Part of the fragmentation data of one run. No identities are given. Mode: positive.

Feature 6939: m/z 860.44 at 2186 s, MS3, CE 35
| m/z | rel. int. |
|---|---|
| 848.5965 | 346 |
| 846.2750 | 168 |
| 845.2906 | 289 |
| 838.7719 | 117 |
| 822.7756 | 579 |
| 820.4497 | 101 |
| 817.0143 | 310 |
| 812.9033 | 129 |
| 805.8918 | 147 |
| 798.1188 | 176 |
| 796.2159 | 181 |
| 793.3210 | 107 |
| 787.1567 | 155 |
| 775.5977 | 145 |
| 769.1772 | 145 |
| 759.2983 | 113 |
| 755.4354 | 999 |
| 749.2774 | 342 |
| 733.6691 | 89 |
| 658.6232 | 124 |
| 640.5244 | 108 |
| 584.2070 | 125 |

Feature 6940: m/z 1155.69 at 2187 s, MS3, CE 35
| m/z | rel. int. |
|---|---|
| 1142.4390 | 68 |
| 1137.6238 | 261 |
| 1129.6064 | 81 |
| 1120.8936 | 72 |
| 1118.2102 | 143 |
| 1117.0479 | 59 |
| 1098.4747 | 83 |
| 1088.4216 | 277 |
| 1077.5850 | 68 |
| 1064.7445 | 130 |
| 1061.8955 | 69 |
| 1050.9534 | 125 |
| 1050.3226 | 999 |
| 1048.4218 | 64 |
| 1044.7249 | 70 |
| 1040.9625 | 58 |
| 933.1556 | 72 |
| 924.9026 | 57 |
| 889.8170 | 156 |
| 814.7975 | 78 |
| 778.0914 | 67 |
| 564.1445 | 75 |

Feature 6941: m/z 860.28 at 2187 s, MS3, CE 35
| m/z | rel. int. |
|---|---|
| 850.9338 | 171 |
| 848.7609 | 148 |
| 848.1457 | 153 |
| 822.8100 | 86 |
| 817.4996 | 107 |
| 816.6612 | 265 |
| 798.2873 | 367 |
| 793.0551 | 249 |
| 784.3222 | 75 |
| 779.9148 | 72 |
| 768.6041 | 113 |
| 755.3541 | 999 |
| 749.4171 | 365 |
| 741.7938 | 65 |
| 733.6016 | 113 |
| 693.6550 | 87 |
| 678.7606 | 62 |
| 641.1899 | 73 |
| 640.4915 | 83 |
| 631.3384 | 138 |
| 584.0610 | 64 |
| 316.4223 | 92 |

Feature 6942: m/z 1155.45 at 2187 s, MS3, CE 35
| m/z | rel. int. |
|---|---|
| 1144.3857 | 65 |
| 1140.0544 | 71 |
| 1137.7196 | 201 |
| 1135.0009 | 38 |
| 1134.3638 | 66 |
| 1126.6913 | 114 |
| 1123.0737 | 83 |
| 1083.2118 | 29 |
| 1075.0435 | 64 |
| 1060.6708 | 35 |
| 1050.4207 | 999 |
| 1048.4397 | 51 |
| 1044.9906 | 109 |
| 1044.3555 | 90 |
| 1019.3882 | 97 |
| 1017.3567 | 31 |
| 965.1799 | 25 |
| 925.3765 | 35 |
| 834.1626 | 37 |
| 729.3503 | 35 |
| 566.2227 | 25 |
| 507.8649 | 36 |

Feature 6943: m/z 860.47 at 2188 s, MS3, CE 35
| m/z | rel. int. |
|---|---|
| 848.6846 | 66 |
| 845.6015 | 51 |
| 830.8201 | 61 |
| 822.8185 | 144 |
| 816.6987 | 38 |
| 811.2820 | 85 |
| 810.4791 | 44 |
| 798.9284 | 63 |
| 798.2865 | 159 |
| 796.2576 | 69 |
| 787.6511 | 53 |
| 779.7288 | 41 |
| 776.9554 | 120 |
| 756.0579 | 51 |
| 755.4055 | 999 |
| 751.1563 | 43 |
| 749.4910 | 127 |
| 739.8281 | 82 |
| 711.1423 | 57 |
| 708.0333 | 39 |
| 640.5219 | 90 |
| 316.3217 | 52 |

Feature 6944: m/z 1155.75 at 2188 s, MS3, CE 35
| m/z | rel. int. |
|---|---|
| 1143.7017 | 147 |
| 1141.9164 | 113 |
| 1137.5048 | 158 |
| 1084.6597 | 114 |
| 1074.2030 | 83 |
| 1051.0481 | 290 |
| 1050.3086 | 999 |
| 1044.6910 | 296 |
| 1038.8374 | 335 |
| 1030.0828 | 77 |
| 984.3551 | 156 |
| 966.3932 | 261 |
| 943.6373 | 125 |
| 934.8071 | 161 |
| 922.5150 | 80 |
| 833.9299 | 309 |
| 808.4749 | 66 |
| 789.5747 | 125 |
| 660.2897 | 202 |
| 649.3258 | 71 |
| 562.6041 | 143 |
| 345.5441 | 132 |

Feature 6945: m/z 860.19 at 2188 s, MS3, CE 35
| m/z | rel. int. |
|---|---|
| 850.9705 | 87 |
| 848.3017 | 61 |
| 839.2593 | 176 |
| 836.6364 | 116 |
| 833.9578 | 146 |
| 833.1492 | 79 |
| 822.5168 | 106 |
| 816.6533 | 173 |
| 798.2128 | 257 |
| 792.8733 | 77 |
| 780.8843 | 62 |
| 769.2360 | 170 |
| 762.7598 | 144 |
| 755.2161 | 999 |
| 749.5967 | 75 |
| 733.6727 | 45 |
| 712.5948 | 55 |
| 672.1857 | 139 |
| 652.6130 | 91 |
| 640.5009 | 93 |
| 632.0947 | 54 |
| 316.1730 | 70 |

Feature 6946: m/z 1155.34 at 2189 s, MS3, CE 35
| m/z | rel. int. |
|---|---|
| 1140.1732 | 59 |
| 1137.2896 | 792 |
| 1134.4670 | 222 |
| 1127.2112 | 104 |
| 1124.5842 | 47 |
| 1117.6978 | 178 |
| 1108.7777 | 28 |
| 1093.3073 | 174 |
| 1090.3918 | 156 |
| 1050.3748 | 999 |
| 1044.3789 | 423 |
| 1038.2417 | 694 |
| 918.8167 | 320 |
| 852.5629 | 45 |
| 780.7249 | 93 |
| 736.4529 | 102 |
| 426.1978 | 34 |

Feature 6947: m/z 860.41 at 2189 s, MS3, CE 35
| m/z | rel. int. |
|---|---|
| 848.8918 | 440 |
| 845.3940 | 218 |
| 839.7719 | 102 |
| 826.4128 | 84 |
| 823.0783 | 146 |
| 822.4654 | 276 |
| 816.4027 | 115 |
| 798.2674 | 341 |
| 795.9066 | 69 |
| 793.1483 | 144 |
| 789.5695 | 129 |
| 788.6365 | 169 |
| 781.8915 | 69 |
| 780.2554 | 92 |
| 755.9540 | 328 |
| 755.3427 | 999 |
| 749.6630 | 608 |
| 744.2546 | 73 |
| 718.2584 | 98 |
| 693.4300 | 130 |
| 640.3527 | 76 |
| 541.3826 | 96 |

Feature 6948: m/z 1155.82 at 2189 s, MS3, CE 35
| m/z | rel. int. |
|---|---|
| 1143.1334 | 108 |
| 1140.5311 | 53 |
| 1138.2902 | 85 |
| 1129.0248 | 86 |
| 1123.4348 | 68 |
| 1104.8838 | 82 |
| 1098.5873 | 59 |
| 1096.5111 | 83 |
| 1084.0334 | 107 |
| 1081.8132 | 190 |
| 1069.8022 | 77 |
| 1064.3796 | 92 |
| 1051.0630 | 430 |
| 1050.4286 | 999 |
| 1044.6658 | 337 |
| 1038.8818 | 276 |
| 1001.8739 | 58 |
| 986.8435 | 46 |
| 924.6006 | 155 |
| 844.6910 | 65 |
| 527.1680 | 79 |
| 420.4188 | 64 |

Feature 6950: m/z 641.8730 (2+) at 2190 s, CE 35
| m/z | rel. int. |
|---|---|
| 1040.6814 | 63 |
| 1039.6299 | 999 |
| 1021.6074 | 40 |
| 867.6982 | 24 |
| 844.5550 | 38 |
| 843.5099 | 585 |
| 839.5411 | 27 |
| 730.5994 | 74 |
| 631.3874 | 30 |
| 568.9274 | 31 |
| 553.4293 | 58 |
| 541.8614 | 45 |
| 440.2328 | 205 |
| 244.1163 | 242 |

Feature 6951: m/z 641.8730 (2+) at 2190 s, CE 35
| m/z | rel. int. |
|---|---|
| 1040.6411 | 487 |
| 1039.6410 | 999 |
| 1021.6513 | 29 |
| 844.5449 | 227 |
| 843.5090 | 690 |
| 839.5882 | 25 |
| 731.4767 | 41 |
| 730.4440 | 76 |
| 632.9064 | 33 |
| 631.3432 | 44 |
| 568.9834 | 32 |
| 553.3508 | 56 |
| 541.8798 | 42 |
| 441.3735 | 49 |
| 440.2842 | 276 |
| 244.1853 | 294 |

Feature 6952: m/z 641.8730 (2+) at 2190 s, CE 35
| m/z | rel. int. |
|---|---|
| 1041.6246 | 172 |
| 1040.6530 | 711 |
| 1039.6168 | 999 |
| 1022.6998 | 30 |
| 845.5394 | 63 |
| 844.5350 | 328 |
| 843.5189 | 698 |
| 839.5524 | 27 |
| 780.7184 | 25 |
| 731.4805 | 58 |
| 730.4310 | 89 |
| 633.6323 | 39 |
| 632.7576 | 31 |
| 631.3792 | 30 |
| 569.1981 | 50 |
| 554.3867 | 24 |
| 553.3979 | 74 |
| 542.1355 | 63 |
| 441.2853 | 80 |
| 440.2484 | 335 |
| 245.1097 | 43 |
| 244.1296 | 361 |

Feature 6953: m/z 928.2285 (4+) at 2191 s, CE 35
| m/z | rel. int. |
|---|---|
| 1988.3938 | 304 |
| 1476.7797 | 55 |
| 1188.9019 | 498 |
| 1156.2676 | 150 |
| 1155.6455 | 371 |
| 1133.5710 | 81 |
| 1132.6289 | 266 |
| 1131.8650 | 72 |
| 989.2302 | 144 |
| 955.5457 | 64 |
| 891.9330 | 377 |
| 887.4750 | 135 |
| 867.1347 | 227 |
| 862.7513 | 64 |
| 860.6633 | 999 |
| 860.0154 | 64 |
| 817.5558 | 63 |
| 798.2403 | 113 |
| 769.8396 | 120 |
| 769.1542 | 48 |
| 746.5670 | 48 |
| 745.8157 | 171 |

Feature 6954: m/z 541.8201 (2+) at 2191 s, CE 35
| m/z | rel. int. |
|---|---|
| 937.6403 | 217 |
| 936.6287 | 999 |
| 912.6103 | 27 |
| 837.7372 | 34 |
| 824.5603 | 108 |
| 823.5459 | 516 |
| 756.4161 | 95 |
| 710.5041 | 225 |
| 669.4846 | 23 |
| 582.4529 | 51 |
| 533.0102 | 112 |
| 469.5451 | 97 |
| 468.8084 | 540 |
| 460.0661 | 47 |
| 454.8207 | 85 |
| 419.2833 | 36 |
| 414.3543 | 30 |
| 412.9907 | 29 |
| 412.2780 | 229 |
| 373.2426 | 43 |
| 327.2891 | 46 |
| 260.1254 | 77 |

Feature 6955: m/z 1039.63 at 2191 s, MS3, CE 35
| m/z | rel. int. |
|---|---|
| 1022.6077 | 139 |
| 1021.6115 | 999 |
| 1011.7769 | 217 |
| 1004.6052 | 80 |
| 1003.7482 | 111 |
| 993.7123 | 48 |
| 986.2721 | 57 |
| 952.6409 | 55 |
| 926.6467 | 104 |
| 853.5210 | 49 |
| 843.5343 | 287 |
| 839.4758 | 719 |
| 827.5963 | 464 |
| 825.5233 | 62 |
| 824.5720 | 89 |
| 821.5642 | 85 |
| 752.4885 | 87 |
| 735.5670 | 66 |
| 730.5692 | 101 |
| 726.4010 | 70 |
| 624.5677 | 200 |
| 537.4258 | 155 |

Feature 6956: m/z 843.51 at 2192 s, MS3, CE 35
| m/z | rel. int. |
|---|---|
| 826.2792 | 75 |
| 825.5295 | 999 |
| 815.5732 | 85 |
| 808.4984 | 87 |
| 807.4425 | 106 |
| 798.5661 | 46 |
| 790.5803 | 101 |
| 744.4640 | 77 |
| 712.6172 | 53 |
| 680.5055 | 31 |
| 643.4156 | 864 |
| 631.3847 | 171 |
| 628.6672 | 48 |
| 625.2884 | 134 |
| 613.6493 | 29 |
| 610.3141 | 59 |
| 608.4692 | 39 |
| 556.4423 | 87 |
| 549.1229 | 33 |
| 544.3376 | 40 |
| 537.8099 | 29 |
| 503.4595 | 45 |

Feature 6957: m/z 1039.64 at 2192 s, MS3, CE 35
| m/z | rel. int. |
|---|---|
| 1022.6980 | 115 |
| 1021.7050 | 999 |
| 1011.6230 | 271 |
| 1004.6993 | 141 |
| 1003.6924 | 60 |
| 986.3193 | 74 |
| 940.6393 | 61 |
| 926.5509 | 207 |
| 843.6493 | 388 |
| 839.6345 | 623 |
| 827.4438 | 452 |
| 825.4856 | 114 |
| 824.4491 | 88 |
| 821.5094 | 65 |
| 752.5276 | 109 |
| 735.4987 | 102 |
| 730.4196 | 91 |
| 726.4708 | 71 |
| 712.7122 | 79 |
| 631.3983 | 87 |
| 624.6640 | 244 |
| 537.5531 | 133 |

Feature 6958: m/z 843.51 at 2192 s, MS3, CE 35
| m/z | rel. int. |
|---|---|
| 826.4899 | 91 |
| 825.4849 | 951 |
| 815.5904 | 71 |
| 808.3627 | 144 |
| 807.4797 | 235 |
| 790.5374 | 64 |
| 772.7142 | 59 |
| 744.4807 | 74 |
| 732.5588 | 38 |
| 730.3672 | 68 |
| 712.1243 | 41 |
| 679.8606 | 43 |
| 643.4283 | 999 |
| 631.4963 | 218 |
| 625.4348 | 173 |
| 613.4816 | 47 |
| 592.3075 | 37 |
| 556.4874 | 60 |
| 541.7701 | 43 |
| 538.5670 | 80 |
| 468.2654 | 63 |
| 428.2943 | 89 |

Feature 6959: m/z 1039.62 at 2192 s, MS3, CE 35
| m/z | rel. int. |
|---|---|
| 1022.7634 | 72 |
| 1021.6683 | 999 |
| 1011.6440 | 248 |
| 1004.5808 | 91 |
| 1003.6875 | 157 |
| 993.5975 | 52 |
| 940.6392 | 76 |
| 926.6199 | 145 |
| 843.6614 | 480 |
| 839.5865 | 816 |
| 827.4423 | 536 |
| 825.4921 | 89 |
| 824.3376 | 59 |
| 821.6389 | 69 |
| 809.5106 | 72 |
| 792.3541 | 63 |
| 752.6271 | 117 |
| 734.5720 | 129 |
| 730.5249 | 152 |
| 624.4680 | 305 |
| 606.6322 | 70 |
| 537.5335 | 154 |

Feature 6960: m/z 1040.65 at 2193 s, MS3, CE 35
| m/z | rel. int. |
|---|---|
| 1023.6799 | 130 |
| 1022.7406 | 999 |
| 1021.8572 | 237 |
| 1012.7153 | 341 |
| 1005.6912 | 144 |
| 1004.6096 | 140 |
| 927.7467 | 284 |
| 926.8708 | 136 |
| 909.4889 | 119 |
| 844.5283 | 373 |
| 843.6121 | 209 |
| 840.5576 | 801 |
| 839.5135 | 466 |
| 828.6503 | 787 |
| 827.5317 | 224 |
| 826.6572 | 153 |
| 735.5662 | 112 |
| 731.4543 | 129 |
| 631.3845 | 107 |
| 625.6050 | 252 |
| 624.4125 | 166 |
| 537.4296 | 136 |

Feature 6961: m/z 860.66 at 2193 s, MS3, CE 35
| m/z | rel. int. |
|---|---|
| 848.6906 | 221 |
| 845.3284 | 212 |
| 835.1107 | 93 |
| 824.8334 | 99 |
| 822.8888 | 397 |
| 816.6641 | 114 |
| 812.8557 | 113 |
| 798.7296 | 115 |
| 798.0728 | 160 |
| 793.2147 | 176 |
| 756.3311 | 165 |
| 755.4362 | 999 |
| 751.5961 | 126 |
| 750.2114 | 165 |
| 749.5342 | 175 |
| 745.9615 | 190 |
| 744.7748 | 77 |
| 740.2505 | 78 |
| 725.0018 | 145 |
| 640.3469 | 123 |
| 562.6849 | 72 |
| 317.5540 | 101 |

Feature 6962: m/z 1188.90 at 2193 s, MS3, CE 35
| m/z | rel. int. |
|---|---|
| 1173.5413 | 212 |
| 1153.6814 | 46 |
| 1150.0637 | 47 |
| 1148.6541 | 54 |
| 1145.4399 | 41 |
| 1138.5219 | 64 |
| 1123.7828 | 72 |
| 1121.2766 | 169 |
| 1084.2620 | 127 |
| 1083.4675 | 999 |
| 1080.1501 | 51 |
| 1077.7004 | 418 |
| 1040.2428 | 59 |
| 984.4562 | 81 |
| 978.0330 | 58 |
| 960.1567 | 51 |
| 956.8455 | 56 |
| 948.7214 | 97 |
| 848.5549 | 94 |
| 666.6686 | 45 |
| 605.4244 | 54 |
| 509.1465 | 47 |

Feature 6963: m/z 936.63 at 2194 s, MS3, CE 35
| m/z | rel. int. |
|---|---|
| 918.6894 | 30 |
| 908.7153 | 999 |
| 906.8377 | 21 |
| 892.7221 | 23 |
| 823.6387 | 104 |
| 822.7980 | 63 |
| 807.7399 | 72 |

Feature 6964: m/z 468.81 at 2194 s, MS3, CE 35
| m/z | rel. int. |
|---|---|
| 460.9373 | 97 |
| 459.9333 | 999 |
| 454.9278 | 586 |
| 440.3443 | 162 |
| 428.5865 | 97 |
| 419.3505 | 583 |
| 414.4930 | 110 |
| 413.0263 | 87 |
| 412.3495 | 442 |
| 403.8179 | 312 |
| 398.3918 | 213 |
| 386.3220 | 68 |
| 385.1630 | 133 |
| 376.8899 | 179 |
| 370.3447 | 59 |
| 362.8330 | 157 |
| 355.1879 | 117 |
| 349.4106 | 78 |
| 327.3076 | 106 |
| 310.8198 | 70 |
| 239.8624 | 68 |
| 200.0803 | 63 |

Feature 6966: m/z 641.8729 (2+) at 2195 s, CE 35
| m/z | rel. int. |
|---|---|
| 1040.7300 | 72 |
| 1039.6138 | 999 |
| 1021.5836 | 34 |
| 844.5516 | 40 |
| 843.5410 | 618 |
| 839.5792 | 24 |
| 730.5012 | 63 |
| 568.9665 | 42 |
| 553.5132 | 50 |
| 542.0441 | 34 |
| 440.3631 | 209 |
| 244.2261 | 221 |

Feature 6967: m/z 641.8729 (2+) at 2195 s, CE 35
| m/z | rel. int. |
|---|---|
| 1040.6592 | 423 |
| 1039.6846 | 999 |
| 1021.6899 | 24 |
| 844.6605 | 191 |
| 843.5289 | 660 |
| 839.6258 | 21 |
| 730.5156 | 104 |
| 632.8786 | 36 |
| 631.3210 | 26 |
| 568.8810 | 26 |
| 553.4069 | 59 |
| 541.8591 | 63 |
| 441.2853 | 46 |
| 440.2836 | 283 |
| 245.1882 | 23 |
| 244.1191 | 284 |

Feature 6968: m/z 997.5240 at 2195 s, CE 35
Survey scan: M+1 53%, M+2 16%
| m/z | rel. int. |
|---|---|
| 980.5543 | 99 |
| 979.5410 | 124 |
| 865.4855 | 999 |
| 847.5023 | 243 |
| 837.4342 | 33 |
| 785.4365 | 93 |
| 760.4565 | 31 |
| 752.4777 | 103 |
| 734.4228 | 42 |
| 732.4503 | 26 |
| 656.3779 | 454 |
| 635.3975 | 29 |
| 569.4356 | 557 |
| 552.4390 | 75 |
| 524.3914 | 70 |
| 472.3299 | 25 |
| 437.3515 | 25 |

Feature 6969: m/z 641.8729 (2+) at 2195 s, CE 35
| m/z | rel. int. |
|---|---|
| 1041.7062 | 163 |
| 1040.6396 | 722 |
| 1039.6342 | 999 |
| 1022.5684 | 25 |
| 1021.6061 | 26 |
| 845.5163 | 70 |
| 844.5269 | 355 |
| 843.5663 | 689 |
| 839.5789 | 22 |
| 731.5858 | 45 |
| 730.5233 | 70 |
| 632.7371 | 43 |
| 631.4421 | 30 |
| 569.0920 | 66 |
| 554.3182 | 23 |
| 553.3570 | 82 |
| 542.9719 | 21 |
| 541.9838 | 58 |
| 441.2953 | 60 |
| 440.2621 | 372 |
| 245.1598 | 55 |
| 244.1383 | 372 |

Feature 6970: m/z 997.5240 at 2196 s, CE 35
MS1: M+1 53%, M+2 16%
| m/z | rel. int. |
|---|---|
| 981.5336 | 35 |
| 980.5586 | 119 |
| 979.5867 | 125 |
| 866.4785 | 328 |
| 865.4980 | 999 |
| 848.5417 | 82 |
| 847.4934 | 193 |
| 786.4846 | 27 |
| 785.3774 | 82 |
| 753.4238 | 28 |
| 752.4079 | 71 |
| 734.4458 | 35 |
| 657.4907 | 90 |
| 656.4009 | 483 |
| 639.4717 | 23 |
| 635.3021 | 28 |
| 570.4062 | 113 |
| 569.3791 | 568 |
| 552.3212 | 72 |
| 524.3192 | 77 |
| 472.3680 | 29 |
| 437.2644 | 34 |

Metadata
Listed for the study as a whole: food metagenome, blank sample
MS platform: LTQ-FT (Thermo Fisher Scientific)
Run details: food: Yogurt; organism: food metagenome
Project: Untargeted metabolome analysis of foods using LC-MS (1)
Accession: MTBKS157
